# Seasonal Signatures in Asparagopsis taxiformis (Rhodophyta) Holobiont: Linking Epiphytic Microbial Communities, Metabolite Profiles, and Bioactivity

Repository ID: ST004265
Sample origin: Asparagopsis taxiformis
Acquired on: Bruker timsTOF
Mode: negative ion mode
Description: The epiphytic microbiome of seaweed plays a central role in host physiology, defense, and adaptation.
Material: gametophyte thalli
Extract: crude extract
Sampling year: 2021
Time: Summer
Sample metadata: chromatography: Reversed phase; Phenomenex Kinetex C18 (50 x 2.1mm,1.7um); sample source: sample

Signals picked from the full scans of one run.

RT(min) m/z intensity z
6.06 624.581 1.8e3 -
6.09 227.129 9.1e3 -
6.09 482.604 8.9e3 -
6.09 372.754 8.9e3 -
6.09 244.841 8.2e3 -
6.09 484.603 7.9e3 -
6.09 486.601 4.8e3 -
6.09 249.116 4.6e3 -
6.09 404.693 4.6e3 -
6.09 480.607 4.5e3 -
6.09 242.790 4.5e3 -
6.09 240.792 4.3e3 -
6.09 402.696 3.4e3 -
6.09 626.580 2.6e3 -
6.09 628.579 2.2e3 -
6.09 136.877 1.7e3 -
6.12 403.686 9.5e3 -
6.12 401.688 6.2e3 -
6.12 405.684 5.8e3 -
6.12 103.004 4.7e3 -
6.12 207.821 3.0e3 -
6.12 544.096 2.6e3 -
6.12 205.823 2.6e3 -
6.12 530.832 1.3e3 -
6.15 208.883 9.7e3 -
6.15 290.789 9.4e3 -
6.15 418.701 9.2e3 -
6.15 449.634 8.8e3 -
6.15 237.116 7.8e3 -
6.15 206.885 7.5e3 -
6.15 445.638 6.7e3 -
6.15 367.249 5.3e3 -
6.15 452.639 4.8e3 -
6.15 194.082 3.7e3 -
6.15 334.779 2.6e3 -
6.15 332.782 2.5e3 -
6.15 444.648 2.2e3 -
6.18 334.739 5.8e3 -
6.18 473.224 2.7e3 -
6.18 495.206 2.5e3 -
6.18 577.582 1.5e3 -
6.22 328.746 6.7e3 -
6.22 252.832 4.2e3 -
6.22 206.155 2.9e3 -
6.22 250.834 1.9e3 -
6.22 575.276 1.6e3 -
6.25 1173.986 1.0e4 -
6.25 654.504 8.2e3 -
6.25 652.506 6.7e3 -
6.25 578.576 6.3e3 -
6.25 534.546 4.3e3 -
6.25 678.406 3.5e3 -
6.25 580.575 2.8e3 -
6.25 575.217 2.7e3 -
6.25 575.251 2.7e3 -
6.25 575.088 2.6e3 -
6.25 573.841 2.5e3 -
6.25 532.628 2.4e3 -
6.25 722.396 2.4e3 -
6.25 300.750 2.2e3 -
6.25 532.829 1.3e3 -
6.27 221.154 9.3e3 -
6.27 251.132 7.4e3 -
6.27 197.118 7.2e3 -
6.27 304.746 6.1e3 -
6.27 576.579 6.0e3 -
6.27 302.748 5.8e3 -
6.27 640.490 3.7e3 -
6.27 513.288 2.5e3 -
6.27 575.123 2.2e3 -
6.27 720.398 1.7e3 -
6.27 724.395 1.6e3 -
6.31 620.527 9.7e3 -
6.31 298.740 7.3e3 -
6.31 624.524 5.5e3 -
6.31 296.742 4.4e3 -
6.31 1213.979 4.3e3 -
6.31 300.738 3.5e3 -
6.31 658.484 2.1e3 -
6.31 574.581 1.9e3 -
6.34 269.212 5.5e3 -
6.34 612.494 2.7e3 -
6.34 515.303 2.7e3 -
6.34 440.660 1.7e3 -
6.34 438.661 1.5e3 -
6.34 626.496 1.5e3 -
6.34 362.060 1.5e3 -
6.36 662.480 6.3e3 -
6.36 670.472 5.9e3 -
6.36 238.145 5.4e3 -
6.36 378.729 4.5e3 -
6.36 223.028 3.7e3 -
6.36 334.757 3.2e3 -
6.36 586.749 3.2e3 -
6.36 376.730 2.9e3 -
6.36 622.641 2.8e3 -
6.36 584.752 2.5e3 -
6.36 794.389 2.2e3 -
6.36 610.496 1.8e3 -
6.36 664.707 1.8e3 -
6.36 588.747 1.8e3 -
6.36 620.643 1.6e3 -
6.36 666.704 1.5e3 -
6.36 254.831 1.5e3 -
6.38 332.758 5.2e3 -
6.38 596.787 4.3e3 -
6.38 714.510 2.6e3 -
6.38 598.784 2.3e3 -
6.38 359.815 1.9e3 -
6.40 666.591 3.6e3 -
6.40 668.590 3.6e3 -
6.40 630.699 3.0e3 -
6.40 319.911 2.8e3 -
6.40 504.865 2.0e3 -
6.40 664.594 1.9e3 -
6.40 144.965 1.5e3 -
6.42 632.696 2.5e3 -
6.42 259.191 2.3e3 -
6.42 628.700 2.2e3 -
6.42 266.807 1.6e3 -
6.44 742.523 2.3e3 -
6.44 487.956 2.2e3 -
6.44 546.875 1.9e3 -
6.44 714.461 1.2e3 -
6.46 672.651 3.4e3 1
6.46 678.645 2.7e3 -
6.46 686.684 2.6e3 -
6.46 241.217 2.0e3 -
6.46 688.681 1.6e3 -
6.47 674.649 5.2e3 1
6.47 179.108 3.0e3 -
6.47 267.196 2.9e3 -
6.47 604.604 2.1e3 -
6.47 480.272 2.1e3 -
6.47 610.598 2.0e3 -
6.47 516.736 1.7e3 -
6.47 716.944 1.5e3 -
6.47 712.464 1.4e3 -
6.49 608.600 3.5e3 -
6.49 606.602 3.5e3 -
6.49 670.955 3.1e3 -
6.49 288.070 2.8e3 -
6.49 589.031 2.6e3 -
6.49 188.905 2.4e3 -
6.49 575.252 2.2e3 -
6.51 258.980 4.0e3 -
6.51 668.957 2.9e3 -
6.51 422.657 2.2e3 -
6.51 289.069 2.0e3 -
6.51 527.305 1.6e3 -
6.53 416.849 7.3e3 -
6.53 596.574 5.5e3 -
6.53 256.982 4.0e3 -
6.53 598.571 3.5e3 -
6.53 371.050 3.4e3 -
6.53 373.048 3.2e3 -
6.53 592.578 2.4e3 -
6.53 732.495 1.3e3 -
6.55 640.523 7.8e3 -
6.55 669.315 5.7e3 -
6.55 638.526 5.6e3 -
6.55 594.576 5.1e3 -
6.55 642.521 5.0e3 -
6.55 185.154 3.3e3 -
6.55 636.528 2.6e3 -
6.55 762.504 2.0e3 -
6.55 622.970 1.6e3 -
6.55 600.569 1.2e3 -
6.57 650.244 2.0e3 -
6.60 278.138 2.7e3 -
6.63 464.615 6.0e3 -
6.63 470.610 5.4e3 -
6.63 618.665 3.7e3 -
6.63 697.699 2.7e3 -
6.63 455.241 2.5e3 -
6.63 182.885 2.2e3 -
6.63 520.747 1.8e3 -
6.63 138.875 1.7e3 -
6.66 538.572 9.0e3 -
6.66 445.186 8.9e3 -
6.66 300.809 7.9e3 -
6.66 480.970 6.0e3 -
6.66 302.807 5.7e3 -
6.66 382.715 4.6e3 -
6.66 168.946 2.6e3 -
6.66 624.986 2.5e3 -
6.66 276.819 2.3e3 -
6.66 622.989 2.1e3 -
6.66 285.146 2.0e3 -
6.66 387.194 1.8e3 -
6.66 122.967 1.5e3 -
6.66 894.282 1.5e3 -
6.66 156.928 1.2e3 -
6.69 506.592 1.0e4 -
6.69 230.871 9.5e3 -
6.69 348.755 9.3e3 -
6.69 342.761 8.8e3 -
6.69 428.663 7.5e3 -
6.69 440.679 6.9e3 -
6.69 172.883 6.5e3 -
